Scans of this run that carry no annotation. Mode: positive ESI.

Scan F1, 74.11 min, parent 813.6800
-----
- 184.0227 (100);
- 475.3996 (1);
- 501.3816 (1);
- 557.5334 (2);
- 627.6343 (4);
- 628.6219 (7);
- 674.6007 (1);
- 683.5492 (3);
- 742.0573 (2);
- 751.5498 (1);
- 752.8955 (2);
- 753.8652 (2);
- 754.8126 (2);
- 755.7943 (3);
- 757.7853 (1);
- 767.9878 (1);
- 768.8845 (2);
- 777.6099 (2);
- 785.8959 (1);
- 795.0172 (8);
- 795.8096 (54);
- 796.8884 (6)
-----

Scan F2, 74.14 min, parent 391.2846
-----
- 113.0849 (33);
- 148.9694 (95);
- 166.9908 (19);
- 233.0840 (3);
- 247.1622 (1);
- 251.1697 (1);
- 261.1320 (19);
- 279.1072 (100);
- 289.1613 (2);
- 331.3551 (2);
- 373.3018 (11);
- 374.3416 (3)
-----

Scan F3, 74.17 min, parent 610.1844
-----
- 100.1123 (7);
- 147.0657 (2);
- 149.0450 (19);
- 167.0556 (5);
- 221.0845 (31);
- 225.0421 (2);
- 239.0950 (16);
- 266.9991 (5);
- 268.9788 (2);
- 281.0513 (16);
- 283.2639 (5);
- 285.0099 (37);
- 299.0621 (23);
- 311.2934 (1);
- 326.9658 (1);
- 344.9770 (6);
- 355.0702 (100);
- 359.0314 (1);
- 400.9846 (14);
- 415.0377 (9);
- 418.9957 (9);
- 489.0554 (2)
-----

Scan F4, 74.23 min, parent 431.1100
-----
- 98.9844 (100);
- 100.1124 (2);
- 123.0805 (1);
- 149.0447 (2);
- 151.0409 (1);
- 172.9767 (1);
- 208.9531 (40);
- 210.9503 (20);
- 316.9257 (1);
- 318.9232 (4);
- 320.9196 (8);
- 343.0162 (5);
- 359.0280 (2);
- 361.0266 (7)
-----

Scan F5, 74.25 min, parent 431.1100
-----
- 99.0108 (3);
- 125.0986 (4);
- 208.9976 (15);
- 210.9147 (3);
- 237.0369 (88);
- 275.2619 (2);
- 289.2564 (3);
- 318.9004 (57);
- 319.9384 (3);
- 320.8821 (100);
- 321.8224 (5);
- 341.0429 (3);
- 342.9886 (22);
- 367.3304 (3);
- 371.2774 (8);
- 373.3293 (2);
- 375.3647 (2);
- 385.3214 (3);
- 386.2672 (5);
- 389.3162 (3);
- 413.3165 (27);
- 414.2451 (6)
-----

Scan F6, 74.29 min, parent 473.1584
-----
- 100.1124 (3);
- 101.1164 (1);
- 103.0752 (4);
- 116.9682 (21);
- 134.9792 (2);
- 195.0359 (100);
- 202.9464 (1);
- 216.9092 (1);
- 237.0830 (40);
- 266.9195 (1);
- 289.9777 (1);
- 361.1581 (6);
- 392.1450 (1);
- 417.2182 (5);
- 424.7754 (1);
- 447.4406 (1)
-----

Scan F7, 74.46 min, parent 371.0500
-----
- 111.1113 (5);
- 129.0160 (18);
- 147.0518 (14);
- 161.0616 (4);
- 195.0096 (17);
- 241.2502 (18);
- 253.1138 (3);
- 259.2183 (55);
- 269.0758 (4);
- 286.9433 (3);
- 295.0013 (9);
- 309.3730 (4);
- 311.1202 (9);
- 312.3041 (3);
- 325.3134 (5);
- 326.3479 (4);
- 329.0503 (100);
- 335.3922 (3);
- 352.3672 (10);
- 353.2314 (40);
- 354.2285 (5);
- 355.1247 (44)
-----

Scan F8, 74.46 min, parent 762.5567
-----
- 100.1123 (100);
- 124.9998 (2);
- 184.0734 (87);
- 185.0767 (3);
- 186.0781 (1);
- 495.2662 (9);
- 551.3286 (16);
- 607.3921 (10);
- 663.4575 (2)
-----

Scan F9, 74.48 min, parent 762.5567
-----
- 183.9746 (21);
- 281.1635 (2);
- 282.0588 (2);
- 283.0858 (2);
- 505.1791 (2);
- 507.2386 (2);
- 577.5826 (1);
- 607.3880 (9);
- 621.6401 (1);
- 627.5919 (2);
- 663.4387 (100);
- 664.6229 (1);
- 702.7012 (2);
- 716.8822 (1);
- 717.7485 (1);
- 727.7649 (3);
- 744.0750 (2);
- 744.7648 (13);
- 745.8051 (12)
-----

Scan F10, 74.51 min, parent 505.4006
-----
- 123.0921 (4);
- 175.0359 (5);
- 221.2007 (6);
- 281.2055 (5);
- 282.0244 (6);
- 283.1933 (8);
- 336.2955 (6);
- 363.3439 (5);
- 417.3540 (7);
- 430.2364 (4);
- 431.5047 (6);
- 443.4953 (5);
- 445.3010 (18);
- 447.4590 (7);
- 459.5260 (9);
- 460.5240 (20);
- 463.4157 (5);
- 469.5226 (23);
- 486.5717 (9);
- 487.4595 (100);
- 488.4184 (19);
- 496.9368 (15)
-----

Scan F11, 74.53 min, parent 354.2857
-----
- 100.1118 (1);
- 103.0569 (100);
- 175.0378 (70);
- 335.3389 (2);
- 336.3985 (8);
- 337.2160 (29)
-----

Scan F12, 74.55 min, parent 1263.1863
-----
- 421.3340 (3);
- 449.4714 (3);
- 451.3766 (3);
- 463.6632 (3);
- 503.7427 (3);
- 572.7363 (3);
- 611.7061 (4);
- 750.7794 (4);
- 850.8328 (4);
- 887.0162 (6);
- 892.8650 (3);
- 1091.3104 (6);
- 1097.2296 (5);
- 1109.1981 (4);
- 1123.2438 (3);
- 1151.2809 (3);
- 1165.2620 (7);
- 1191.2950 (4);
- 1245.4235 (11);
- 1246.4341 (17);
- 1247.3101 (100);
- 1248.3801 (7)
-----

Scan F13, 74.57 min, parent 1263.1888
-----
- 339.3797 (3);
- 341.3754 (4);
- 395.4697 (3);
- 449.5216 (5);
- 531.5621 (6);
- 551.5652 (5);
- 613.6606 (3);
- 627.6144 (4);
- 681.8257 (5);
- 749.7988 (4);
- 849.8712 (5);
- 886.0056 (3);
- 918.0618 (3);
- 1022.1200 (6);
- 1026.0330 (3);
- 1028.0668 (4);
- 1090.1825 (5);
- 1096.1842 (5);
- 1164.2275 (4);
- 1244.4844 (4);
- 1245.3746 (12);
- 1246.2709 (100)
-----

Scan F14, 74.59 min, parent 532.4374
-----
- 123.1308 (4);
- 141.9480 (8);
- 331.9707 (8);
- 377.2128 (4);
- 379.3510 (3);
- 403.3244 (3);
- 415.3770 (5);
- 433.3400 (39);
- 444.3386 (4);
- 451.4807 (4);
- 455.4559 (3);
- 469.3682 (9);
- 472.4169 (10);
- 474.3985 (5);
- 487.3434 (11);
- 488.5928 (3);
- 490.2866 (3);
- 496.5013 (11);
- 497.4853 (13);
- 513.5875 (5);
- 514.4579 (71);
- 515.3901 (100)
-----

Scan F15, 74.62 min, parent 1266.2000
-----
- 259.2748 (5);
- 306.3343 (6);
- 450.8333 (5);
- 502.5181 (7);
- 617.7102 (5);
- 655.6742 (4);
- 673.7490 (5);
- 687.7971 (5);
- 736.8319 (5);
- 738.8760 (5);
- 887.8944 (8);
- 1022.9674 (4);
- 1024.1157 (7);
- 1052.1606 (4);
- 1188.1614 (4);
- 1205.0560 (9);
- 1206.4236 (6);
- 1230.4763 (4);
- 1236.1783 (7);
- 1248.6066 (36);
- 1249.3624 (100);
- 1250.4004 (5)
-----

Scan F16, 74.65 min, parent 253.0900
-----
- 95.0857 (2);
- 100.1123 (7);
- 108.9267 (47);
- 109.1013 (3);
- 116.9681 (4);
- 121.1016 (2);
- 123.0805 (2);
- 123.1167 (2);
- 126.9372 (11);
- 132.9630 (15);
- 149.1328 (3);
- 150.9736 (5);
- 168.9841 (100);
- 177.1274 (2);
- 193.1233 (2);
- 195.0362 (3);
- 195.1014 (2);
- 211.0309 (19);
- 211.1532 (2);
- 217.1588 (3);
- 235.1675 (4);
- 235.2031 (2)
-----

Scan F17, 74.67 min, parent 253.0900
-----
- 125.1283 (2);
- 137.1351 (2);
- 139.1270 (2);
- 141.1174 (2);
- 147.1564 (2);
- 151.1691 (3);
- 155.1458 (2);
- 165.1512 (2);
- 168.9900 (11);
- 175.1782 (2);
- 177.1590 (3);
- 179.2296 (2);
- 189.1954 (2);
- 193.0646 (16);
- 195.1374 (14);
- 197.0471 (6);
- 207.2023 (6);
- 210.2289 (4);
- 211.0419 (100);
- 217.1269 (13);
- 225.2103 (3);
- 235.1839 (63)
-----

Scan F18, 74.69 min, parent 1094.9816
-----
- 718.8322 (8);
- 769.0066 (12);
- 773.8848 (18);
- 810.0480 (7);
- 843.8860 (7);
- 930.9677 (6);
- 939.9553 (6);
- 1008.0828 (5);
- 1032.4098 (8);
- 1033.4664 (12);
- 1035.0721 (12);
- 1036.4823 (13);
- 1037.3361 (6);
- 1039.2103 (14);
- 1049.1573 (7);
- 1050.2429 (9);
- 1053.4076 (9);
- 1059.1715 (12);
- 1060.0339 (12);
- 1076.2435 (23);
- 1077.2028 (100);
- 1078.0513 (44)
-----

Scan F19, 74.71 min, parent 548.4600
-----
- 279.2635 (4);
- 299.0254 (4);
- 304.9410 (11);
- 306.1171 (8);
- 418.3928 (9);
- 448.3441 (12);
- 449.4554 (24);
- 460.4507 (6);
- 474.3192 (6);
- 475.3658 (10);
- 485.4030 (5);
- 487.8020 (5);
- 488.5112 (7);
- 489.4188 (5);
- 490.5292 (11);
- 503.4431 (7);
- 506.3865 (5);
- 512.4387 (9);
- 513.4873 (9);
- 529.3599 (7);
- 530.4669 (100);
- 531.5198 (36)
-----

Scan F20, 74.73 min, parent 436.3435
-----
- 100.0842 (37);
- 123.0562 (2);
- 151.0912 (1);
- 306.3323 (1);
- 322.9096 (3);
- 324.0304 (3);
- 324.9052 (3);
- 337.2661 (2);
- 362.2309 (1);
- 373.2467 (2);
- 376.3270 (2);
- 377.3371 (1);
- 378.3107 (2);
- 391.2500 (100);
- 392.1897 (2);
- 393.2166 (1);
- 400.3443 (1);
- 401.3226 (3);
- 417.4577 (4);
- 418.3227 (16);
- 419.2729 (7);
- 436.3477 (4)
-----

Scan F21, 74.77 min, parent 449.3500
-----
- 86.0778 (11);
- 99.0706 (25);
- 100.1006 (13);
- 141.0905 (76);
- 142.0849 (53);
- 143.1247 (13);
- 149.0407 (4);
- 150.0170 (4);
- 289.1062 (44);
- 290.1371 (99);
- 291.1195 (100);
- 307.1150 (11);
- 308.1624 (29);
- 309.1576 (37);
- 361.0837 (5);
- 389.2209 (10);
- 391.2542 (9);
- 404.2543 (4);
- 430.4596 (3);
- 431.3550 (69);
- 432.1338 (7);
- 433.1926 (7)
-----

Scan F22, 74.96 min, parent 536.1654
-----
- 95.0856 (2);
- 100.1123 (11);
- 109.1017 (2);
- 123.1167 (2);
- 147.0657 (5);
- 149.0450 (68);
- 167.0556 (16);
- 221.0845 (14);
- 223.0633 (9);
- 225.0431 (8);
- 239.0946 (6);
- 281.0515 (78);
- 283.0311 (3);
- 299.0621 (100);
- 326.9661 (9);
- 341.0185 (10);
- 344.9768 (34);
- 355.0689 (2);
- 358.8453 (3);
- 359.0290 (12);
- 415.0369 (17);
- 417.8577 (8)
-----

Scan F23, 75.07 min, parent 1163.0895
-----
- 813.9583 (1);
- 861.8700 (100);
- 862.9178 (2);
- 863.9780 (2);
- 889.9180 (85);
- 890.8159 (1);
- 917.9615 (5);
- 1052.2863 (1);
- 1102.4673 (2);
- 1127.6571 (1);
- 1144.5278 (2);
- 1145.2809 (6);
- 1146.1929 (3)
-----

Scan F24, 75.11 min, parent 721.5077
-----
- 183.9953 (14);
- 465.5305 (11);
- 469.3727 (11);
- 475.4445 (9);
- 559.4418 (15);
- 591.4956 (24);
- 627.5397 (8);
- 633.3862 (15);
- 647.4822 (17);
- 660.9641 (10);
- 661.6368 (60);
- 663.6370 (10);
- 664.4935 (10);
- 665.5094 (16);
- 675.6290 (12);
- 676.7625 (10);
- 677.7122 (9);
- 685.7549 (14);
- 686.8086 (15);
- 702.8602 (41);
- 703.6945 (100);
- 704.6426 (37)
-----

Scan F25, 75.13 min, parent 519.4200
-----
- 123.0863 (4);
- 281.0634 (7);
- 387.2524 (6);
- 420.3145 (11);
- 431.3312 (7);
- 443.4421 (5);
- 457.4543 (5);
- 459.2616 (20);
- 460.3918 (5);
- 461.3799 (19);
- 462.4588 (5);
- 463.4619 (4);
- 473.5215 (9);
- 474.3461 (10);
- 477.1729 (5);
- 483.4645 (9);
- 484.3166 (6);
- 500.4608 (9);
- 501.4507 (100);
- 502.3769 (28);
- 503.2334 (13);
- 519.4243 (58)
-----

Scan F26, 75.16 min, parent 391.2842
-----
- 71.0827 (11);
- 113.0653 (29);
- 148.9359 (89);
- 166.9741 (21);
- 233.1675 (2);
- 251.0478 (2);
- 260.9544 (19);
- 279.0983 (100);
- 279.8711 (2);
- 289.2016 (1);
- 331.1814 (1);
- 333.3367 (1);
- 345.3120 (1);
- 349.3159 (2);
- 373.3574 (11);
- 374.2819 (2)
-----

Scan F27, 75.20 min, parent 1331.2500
-----
- 283.2360 (4);
- 325.3964 (5);
- 421.4899 (5);
- 433.3778 (4);
- 463.4959 (6);
- 611.6461 (5);
- 668.0427 (5);
- 681.8131 (5);
- 687.8385 (6);
- 749.7989 (4);
- 755.8221 (8);
- 781.7917 (5);
- 817.8964 (5);
- 824.0021 (4);
- 857.9485 (5);
- 954.1056 (4);
- 985.9677 (6);
- 1164.1626 (8);
- 1220.2783 (4);
- 1312.5129 (12);
- 1313.6119 (23);
- 1314.4222 (100)
-----

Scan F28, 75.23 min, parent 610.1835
-----
- 100.1123 (14);
- 109.1010 (2);
- 147.0657 (4);
- 149.0449 (47);
- 167.0554 (11);
- 221.0842 (51);
- 225.0429 (7);
- 239.0949 (27);
- 266.9992 (14);
- 268.9785 (5);
- 281.0512 (32);
- 283.2635 (9);
- 285.0097 (100);
- 299.0619 (43);
- 326.9662 (4);
- 339.0374 (2);
- 344.9764 (16);
- 355.0698 (82);
- 359.0317 (2);
- 400.9847 (24);
- 415.0374 (7);
- 418.9953 (15)
-----

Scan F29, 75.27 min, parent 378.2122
-----
- 99.1244 (16);
- 101.0769 (11);
- 111.1257 (15);
- 113.0747 (18);
- 115.0178 (17);
- 123.1016 (23);
- 141.0799 (13);
- 151.1464 (10);
- 195.1155 (10);
- 222.1705 (9);
- 248.2324 (17);
- 279.3476 (10);
- 315.2748 (20);
- 318.2474 (32);
- 320.3586 (10);
- 332.3687 (10);
- 333.3233 (12);
- 336.3522 (11);
- 343.2216 (22);
- 359.3842 (31);
- 360.3006 (100);
- 361.2160 (83)
-----

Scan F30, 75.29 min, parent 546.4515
-----
- 156.0537 (1);
- 239.1442 (2);
- 289.2316 (3);
- 309.1108 (1);
- 411.3828 (2);
- 447.2963 (100);
- 483.2470 (1);
- 488.3338 (2);
- 490.3255 (1);
- 501.2843 (2);
- 528.4255 (14);
- 529.3528 (16)
-----

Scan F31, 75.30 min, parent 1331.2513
-----
- 291.2357 (4);
- 347.4206 (6);
- 353.2968 (4);
- 408.3160 (6);
- 410.7056 (6);
- 423.4756 (3);
- 436.1980 (3);
- 531.4371 (4);
- 603.4742 (5);
- 681.7179 (4);
- 683.5485 (6);
- 941.1924 (4);
- 1021.1450 (4);
- 1024.1627 (4);
- 1192.2223 (3);
- 1220.3422 (5);
- 1234.3296 (3);
- 1245.4697 (4);
- 1273.4022 (6);
- 1315.3781 (22);
- 1316.4171 (100);
- 1317.3008 (6)
-----

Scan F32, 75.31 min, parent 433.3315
-----
- 85.0996 (29);
- 99.1273 (19);
- 127.0452 (60);
- 141.0807 (65);
- 148.9986 (18);
- 167.0803 (2);
- 208.9840 (3);
- 210.9775 (4);
- 273.8918 (2);
- 275.1287 (100);
- 289.1626 (91);
- 293.1516 (29);
- 307.1690 (22);
- 318.9521 (4);
- 320.8832 (27);
- 321.8031 (2);
- 322.8972 (30);
- 375.3680 (2);
- 387.3334 (2);
- 414.3200 (2);
- 415.3814 (20);
- 416.3475 (7)
-----

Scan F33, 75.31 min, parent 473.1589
-----
- 100.1123 (3);
- 100.9627 (1);
- 103.0755 (4);
- 116.9681 (19);
- 134.9781 (2);
- 167.1534 (2);
- 194.2090 (1);
- 195.0359 (100);
- 219.2684 (1);
- 225.2188 (1);
- 237.0829 (34);
- 361.1579 (5);
- 395.4055 (1);
- 417.2176 (9);
- 423.8533 (1)
-----

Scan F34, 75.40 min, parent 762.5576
-----
- 100.1124 (100);
- 125.0000 (2);
- 184.0734 (70);
- 185.0770 (2);
- 495.2668 (8);
- 551.3286 (15);
- 607.3916 (12);
- 663.4556 (3)
-----

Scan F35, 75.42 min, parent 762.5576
-----
- 184.0117 (16);
- 283.0436 (1);
- 505.2488 (2);
- 506.1012 (1);
- 607.4751 (10);
- 658.6798 (1);
- 663.5007 (100);
- 664.4965 (3);
- 702.7490 (1);
- 727.5155 (2);
- 744.0262 (4);
- 744.8319 (10);
- 745.8380 (6)
-----

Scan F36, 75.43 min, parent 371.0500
-----
- 106.0864 (2);
- 116.9682 (14);
- 118.9839 (2);
- 159.0150 (2);
- 161.0307 (2);
- 192.8977 (2);
- 195.0360 (100);
- 252.9550 (2);
- 268.9500 (8);
- 295.0021 (1);
- 310.9972 (10);
- 329.0077 (11);
- 353.0441 (4);
- 371.0547 (6)
-----

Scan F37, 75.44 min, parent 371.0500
-----
- 100.0617 (7);
- 106.0754 (4);
- 111.1329 (4);
- 128.9951 (20);
- 147.0830 (23);
- 195.0013 (22);
- 203.0731 (3);
- 237.1455 (5);
- 241.0944 (24);
- 259.1347 (82);
- 268.7864 (10);
- 295.0186 (7);
- 311.1765 (14);
- 313.1874 (4);
- 325.3065 (4);
- 329.0227 (100);
- 329.9116 (4);
- 335.4112 (4);
- 352.2843 (11);
- 353.1904 (44);
- 354.3253 (9);
- 355.1019 (52)
-----

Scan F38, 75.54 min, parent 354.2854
-----
- 100.1291 (2);
- 103.0606 (100);
- 175.0885 (72);
- 335.1836 (1);
- 336.4024 (7);
- 337.2348 (31);
- 337.9452 (1)
-----

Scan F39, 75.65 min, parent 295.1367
-----
- 109.1319 (3);
- 123.1358 (8);
- 137.1380 (4);
- 149.1297 (10);
- 151.1306 (4);
- 159.0077 (5);
- 177.0815 (5);
- 179.1482 (4);
- 183.0719 (4);
- 193.1663 (4);
- 207.1710 (5);
- 217.1392 (4);
- 221.1794 (9);
- 235.1129 (12);
- 237.0694 (56);
- 249.1982 (7);
- 253.1558 (7);
- 259.1810 (17);
- 263.2961 (4);
- 267.3081 (4);
- 277.1961 (100);
- 278.1273 (7)
-----

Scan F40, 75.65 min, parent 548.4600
-----
- 91.9844 (2);
- 95.0853 (3);
- 97.0655 (4);
- 97.1012 (4);
- 100.1123 (100);
- 101.1156 (10);
- 109.1011 (5);
- 113.0592 (3);
- 115.0768 (4);
- 120.8489 (2);
- 123.0804 (4);
- 123.1166 (5);
- 176.1456 (2);
- 199.1794 (2);
- 306.1418 (4);
- 315.8127 (2);
- 315.8255 (2);
- 394.3346 (2);
- 401.9508 (2);
- 421.1178 (3);
- 442.8266 (2);
- 461.7903 (3)
-----

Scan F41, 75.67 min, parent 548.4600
-----
- 305.1279 (9);
- 306.1984 (11);
- 345.3146 (5);
- 417.4464 (11);
- 418.3824 (10);
- 436.4364 (5);
- 448.3803 (16);
- 449.3879 (59);
- 475.4937 (10);
- 485.4064 (6);
- 487.5343 (6);
- 488.4444 (7);
- 490.3388 (6);
- 492.5312 (5);
- 502.7994 (6);
- 503.5103 (11);
- 504.4260 (5);
- 512.5603 (11);
- 513.2792 (12);
- 529.5953 (13);
- 530.5133 (100);
- 531.5055 (39)
-----

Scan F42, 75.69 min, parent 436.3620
-----
- 98.9872 (1);
- 100.0679 (58);
- 103.1271 (1);
- 193.0341 (1);
- 292.2426 (1);
- 322.8938 (4);
- 324.2292 (2);
- 325.0167 (4);
- 337.2535 (2);
- 348.2314 (1);
- 373.2844 (2);
- 376.3667 (3);
- 377.3946 (1);
- 378.3107 (2);
- 390.4662 (4);
- 391.2671 (100);
- 392.1993 (3);
- 394.2210 (1);
- 401.2352 (2);
- 417.3869 (4);
- 418.3675 (19);
- 419.2970 (7)
-----

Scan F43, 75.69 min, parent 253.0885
-----
- 95.0857 (2);
- 100.1123 (8);
- 108.9266 (69);
- 109.1012 (4);
- 116.9681 (6);
- 121.1013 (2);
- 123.0805 (3);
- 123.1169 (3);
- 126.9372 (14);
- 132.9629 (20);
- 137.0958 (2);
- 149.1327 (3);
- 150.9735 (5);
- 168.9841 (100);
- 177.1273 (2);
- 195.0358 (4);
- 195.1019 (3);
- 211.0309 (16);
- 211.1531 (3);
- 217.1584 (4);
- 235.1461 (3);
- 235.1661 (4)
-----

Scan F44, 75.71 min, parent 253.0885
-----
- 109.1216 (2);
- 113.0948 (2);
- 115.0575 (2);
- 123.1381 (4);
- 125.1246 (3);
- 137.0851 (2);
- 151.1386 (4);
- 153.1388 (1);
- 165.0240 (2);
- 168.9961 (10);
- 179.1218 (5);
- 193.0413 (15);
- 195.0146 (15);
- 196.1716 (3);
- 197.1830 (4);
- 207.1622 (6);
- 211.0007 (100);
- 211.9177 (2);
- 217.1716 (15);
- 225.1726 (2);
- 235.1739 (54);
- 236.2640 (3)
-----

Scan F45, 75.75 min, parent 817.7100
-----
- 184.0384 (100);
- 185.0074 (19);
- 186.0426 (5);
- 351.3409 (2);
- 589.6018 (2);
- 627.8278 (2);
- 632.7806 (2);
- 655.7938 (2);
- 676.7219 (2);
- 687.5460 (3);
- 729.8295 (2);
- 757.6564 (3);
- 759.5377 (6);
- 760.6653 (3);
- 771.6833 (3);
- 775.8091 (2);
- 781.9160 (6);
- 782.8903 (2);
- 786.1346 (2);
- 798.8865 (6);
- 799.8271 (65);
- 800.9951 (9)
-----

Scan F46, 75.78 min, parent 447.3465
-----
- 85.0744 (17);
- 99.0922 (14);
- 141.0729 (63);
- 148.9652 (6);
- 167.0292 (1);
- 289.0782 (100);
- 289.8268 (1);
- 307.1671 (28);
- 431.1674 (2)
-----

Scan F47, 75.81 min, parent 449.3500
-----
- 85.0977 (26);
- 99.1140 (26);
- 100.0772 (11);
- 141.0814 (78);
- 142.0979 (58);
- 143.1058 (22);
- 149.0494 (9);
- 149.9898 (6);
- 151.0656 (6);
- 289.1921 (47);
- 290.2183 (77);
- 291.1790 (100);
- 307.3023 (6);
- 308.2031 (25);
- 309.2065 (36);
- 389.3801 (10);
- 391.3560 (8);
- 403.4444 (5);
- 407.2610 (4);
- 413.4431 (7);
- 431.4150 (77);
- 433.2454 (5)
-----

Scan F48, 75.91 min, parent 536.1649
-----
- 100.1123 (14);
- 123.1170 (2);
- 147.0655 (4);
- 149.0450 (57);
- 167.0555 (13);
- 221.0843 (12);
- 223.0636 (10);
- 225.0427 (3);
- 239.0952 (5);
- 281.0514 (75);
- 299.0621 (100);
- 320.9198 (2);
- 326.9659 (6);
- 341.0184 (10);
- 344.9767 (22);
- 355.0705 (3);
- 358.8462 (2);
- 359.0285 (15);
- 415.0370 (46);
- 417.8574 (7);
- 476.8704 (7);
- 503.1075 (2)
-----

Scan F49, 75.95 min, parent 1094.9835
-----
- 329.2774 (5);
- 401.7673 (6);
- 405.3875 (10);
- 537.5373 (13);
- 603.6139 (12);
- 631.6783 (6);
- 691.6040 (5);
- 793.9497 (25);
- 821.9076 (13);
- 942.3197 (6);
- 959.4169 (6);
- 994.1216 (6);
- 1035.0558 (7);
- 1036.3188 (10);
- 1038.1454 (7);
- 1041.4196 (6);
- 1053.2302 (7);
- 1064.4701 (5);
- 1067.4661 (9);
- 1076.2854 (17);
- 1077.1670 (74);
- 1078.0496 (100)
-----

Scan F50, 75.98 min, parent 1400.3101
-----
- 507.5266 (23);
- 519.6897 (29);
- 537.6444 (30);
- 789.9880 (38);
- 805.0541 (27);
- 940.1552 (28);
- 994.0437 (32);
- 1008.3513 (63);
- 1027.0239 (25);
- 1048.8998 (38);
- 1079.3484 (45);
- 1091.0720 (48);
- 1143.5725 (24);
- 1148.1620 (28);
- 1312.5776 (39);
- 1325.3268 (58);
- 1340.3556 (37);
- 1345.6786 (40);
- 1356.4104 (74);
- 1379.5024 (57);
- 1382.4287 (100);
- 1383.3419 (42)
-----

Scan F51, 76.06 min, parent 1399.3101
-----
- 366.7509 (15);
- 549.5851 (18);
- 820.5745 (17);
- 913.8916 (25);
- 938.0336 (16);
- 965.8850 (18);
- 987.3042 (17);
- 1077.2383 (23);
- 1090.0889 (28);
- 1096.0364 (23);
- 1146.9794 (14);
- 1185.1672 (34);
- 1226.4110 (19);
- 1269.2681 (32);
- 1311.6638 (14);
- 1340.3540 (18);
- 1356.5789 (31);
- 1364.9192 (28);
- 1380.5106 (17);
- 1381.5201 (70);
- 1382.3469 (100);
- 1383.4774 (17)
-----

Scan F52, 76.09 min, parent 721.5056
-----
- 96.0380 (6);
- 100.1124 (23);
- 103.8740 (6);
- 106.0833 (6);
- 171.8676 (5);
- 184.0732 (100);
- 185.0758 (18);
- 204.9465 (7);
- 255.1188 (6);
- 269.1354 (6);
- 316.9016 (6);
- 364.2123 (7);
- 453.9999 (6);
- 587.1049 (6);
- 600.1841 (6);
- 685.9592 (6)
-----

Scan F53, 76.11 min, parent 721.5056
-----
- 184.0685 (20);
- 185.0629 (9);
- 329.2289 (10);
- 347.3737 (9);
- 431.3773 (14);
- 465.3935 (12);
- 477.4285 (15);
- 519.5414 (16);
- 578.5861 (17);
- 591.5631 (24);
- 622.5422 (17);
- 627.6201 (13);
- 645.5381 (14);
- 661.4514 (83);
- 663.5392 (20);
- 664.6616 (11);
- 676.6450 (25);
- 685.6317 (16);
- 689.6158 (16);
- 703.4878 (100);
- 704.7089 (44);
- 712.5352 (10)
-----

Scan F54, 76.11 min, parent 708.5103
-----
- 100.1123 (7);
- 184.0734 (4);
- 233.1909 (1);
- 383.1404 (2);
- 439.2027 (20);
- 495.2660 (100);
- 507.7704 (1);
- 551.3279 (52);
- 607.3919 (10)
-----

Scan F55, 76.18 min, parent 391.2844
-----
- 113.0578 (33);
- 141.1732 (1);
- 148.9466 (95);
- 166.9534 (21);
- 233.0983 (2);
- 237.1024 (1);
- 261.0211 (23);
- 277.8034 (1);
- 279.1047 (100);
- 292.0922 (1);
- 331.2302 (2);
- 333.2382 (1);
- 349.2523 (1);
- 355.2775 (1);
- 373.3290 (12);
- 374.2455 (2)
-----

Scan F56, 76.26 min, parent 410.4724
-----
- 100.1280 (18);
- 123.0626 (5);
- 164.0865 (5);
- 165.1510 (4);
- 217.0751 (13);
- 218.1598 (4);
- 222.1438 (5);
- 280.2051 (9);
- 311.1645 (7);
- 312.2012 (5);
- 349.3532 (4);
- 350.2707 (30);
- 351.2902 (7);
- 352.3687 (8);
- 364.3366 (8);
- 365.3379 (11);
- 368.2299 (6);
- 369.2122 (11);
- 374.3547 (17);
- 375.3611 (8);
- 392.3201 (100);
- 393.3059 (46)
-----

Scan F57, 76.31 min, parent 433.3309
-----
- 85.1061 (30);
- 99.1055 (15);
- 127.0431 (60);
- 141.0565 (70);
- 148.9362 (14);
- 208.8715 (3);
- 211.0111 (5);
- 275.0595 (100);
- 289.0728 (94);
- 293.1195 (27);
- 307.2139 (20);
- 318.9717 (4);
- 320.8865 (38);
- 321.8865 (3);
- 322.8858 (29);
- 373.2747 (3);
- 375.3787 (2);
- 397.1353 (2);
- 414.4547 (2);
- 415.3745 (19);
- 416.2905 (4);
- 425.0780 (2)
-----

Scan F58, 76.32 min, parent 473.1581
-----
- 100.1122 (3);
- 103.0755 (8);
- 104.0789 (3);
- 109.1019 (2);
- 116.9681 (16);
- 167.1543 (2);
- 195.0360 (100);
- 237.0831 (40);
- 270.9572 (1);
- 361.1573 (5);
- 412.8224 (1);
- 417.2178 (12)
-----

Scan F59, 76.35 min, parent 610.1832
-----
- 100.1123 (12);
- 109.1010 (2);
- 147.0660 (2);
- 149.0448 (46);
- 167.0555 (10);
- 221.0842 (51);
- 225.0434 (7);
- 239.0948 (24);
- 266.9990 (15);
- 268.9779 (4);
- 281.0511 (29);
- 283.2635 (9);
- 285.0097 (100);
- 299.0619 (39);
- 311.2954 (2);
- 326.9653 (5);
- 344.9769 (17);
- 355.0698 (71);
- 359.0269 (3);
- 400.9846 (26);
- 415.0376 (5);
- 418.9962 (15)
-----

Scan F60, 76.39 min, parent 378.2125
-----
- 98.9956 (9);
- 100.1229 (14);
- 113.1061 (10);
- 115.0784 (10);
- 137.0187 (8);
- 141.1209 (10);
- 169.0470 (6);
- 248.0933 (11);
- 279.2556 (11);
- 290.2636 (7);
- 315.2183 (8);
- 318.0916 (16);
- 319.1499 (7);
- 320.3099 (8);
- 321.2370 (10);
- 333.3242 (14);
- 342.1913 (9);
- 343.1827 (14);
- 350.3269 (9);
- 359.4320 (13);
- 360.2288 (100);
- 361.1832 (54)
-----

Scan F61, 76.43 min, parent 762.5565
-----
- 100.1123 (100);
- 125.0001 (1);
- 184.0734 (63);
- 185.0771 (2);
- 495.2660 (8);
- 551.3287 (15);
- 607.3917 (11);
- 663.4538 (3)
-----

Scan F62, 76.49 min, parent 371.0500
-----
- 106.0844 (5);
- 111.0479 (5);
- 128.9876 (23);
- 146.9588 (26);
- 195.0491 (26);
- 241.1015 (31);
- 253.0896 (4);
- 259.1218 (95);
- 295.0580 (13);
- 308.2910 (4);
- 309.2687 (5);
- 311.1566 (17);
- 312.2510 (7);
- 313.1724 (7);
- 325.3079 (4);
- 327.8113 (4);
- 328.9760 (100);
- 329.6709 (5);
- 352.3376 (12);
- 353.1730 (47);
- 354.2491 (12);
- 355.0438 (72)
-----

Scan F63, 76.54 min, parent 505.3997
-----
- 125.1316 (6);
- 136.9416 (4);
- 157.0620 (4);
- 281.0852 (8);
- 313.1120 (3);
- 357.3499 (4);
- 393.2829 (5);
- 417.3270 (4);
- 419.9355 (3);
- 443.4685 (11);
- 445.3269 (12);
- 447.1239 (14);
- 449.5102 (4);
- 459.6996 (9);
- 460.4328 (9);
- 463.4216 (4);
- 469.4104 (16);
- 486.6944 (11);
- 487.4190 (100);
- 488.3073 (27);
- 489.0164 (5);
- 496.8944 (12)
-----

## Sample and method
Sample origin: Mus musculus
Mass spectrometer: LTQ Orbitrap Velos
Study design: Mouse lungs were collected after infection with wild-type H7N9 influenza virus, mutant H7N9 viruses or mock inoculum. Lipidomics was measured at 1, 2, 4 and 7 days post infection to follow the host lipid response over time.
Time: 4 days
Method: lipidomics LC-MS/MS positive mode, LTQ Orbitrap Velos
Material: lung
Project: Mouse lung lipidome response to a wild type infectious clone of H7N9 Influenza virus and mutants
